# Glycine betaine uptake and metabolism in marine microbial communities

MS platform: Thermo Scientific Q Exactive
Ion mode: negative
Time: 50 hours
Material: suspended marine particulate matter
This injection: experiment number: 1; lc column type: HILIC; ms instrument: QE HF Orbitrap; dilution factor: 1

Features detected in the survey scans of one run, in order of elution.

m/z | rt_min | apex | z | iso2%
248.9225 | 19.47 | 1.4e5 | - | -
198.9556 | 19.49 | 1.1e5 | - | -
76.9868 | 19.50 | 1.8e5 | - | -
90.0086 | 19.53 | 4.7e5 | - | -
160.0509 | 19.53 | 3.2e5 | - | -
96.0556 | 19.53 | 2.1e5 | - | -
193.0726 | 19.55 | 1.4e5 | - | -
178.0617 | 19.55 | 1.2e5 | - | -
157.0115 | 19.55 | 1.2e5 | - | -
274.9092 | 19.55 | 1.2e5 | - | -
80.9156 | 19.58 | 1.0e5 | - | -
100.0029 | 19.60 | 1.5e5 | - | -
89.0231 | 19.60 | 1.4e5 | - | -
138.0188 | 19.60 | 1.3e5 | - | -
128.0343 | 19.61 | 1.1e5 | - | -
61.0046 | 19.63 | 2.8e5 | - | -
80.0105 | 19.63 | 1.8e5 | - | -
129.0911 | 19.63 | 1.5e5 | - | -
110.0430 | 19.64 | 1.3e5 | - | -
114.9352 | 19.66 | 1.6e5 | - | -
134.9809 | 19.67 | 1.5e5 | - | -
117.0184 | 19.67 | 1.5e5 | - | -
129.0548 | 19.71 | 1.3e5 | - | -
232.9240 | 19.72 | 1.1e5 | - | -
245.9139 | 19.75 | 1.7e5 | - | -
191.0934 | 19.75 | 1.4e5 | - | -
96.9589 | 19.78 | 4.8e5 | - | -
93.0082 | 19.82 | 3.7e5 | - | -
146.0715 | 19.82 | 2.3e5 | - | -
84.0191 | 19.82 | 1.7e5 | - | -
88.0028 | 19.82 | 1.6e5 | - | -
60.9566 | 19.83 | 3.3e5 | - | -
173.0462 | 19.86 | 2.9e5 | - | -
133.0397 | 19.86 | 2.5e5 | - | -
152.0457 | 19.86 | 2.4e5 | - | -
135.0554 | 19.86 | 2.0e5 | - | -
123.0189 | 19.86 | 1.8e5 | - | -
127.0503 | 19.86 | 1.7e5 | - | -
94.0286 | 19.86 | 1.6e5 | - | -
118.0400 | 19.88 | 6.3e5 | - | -
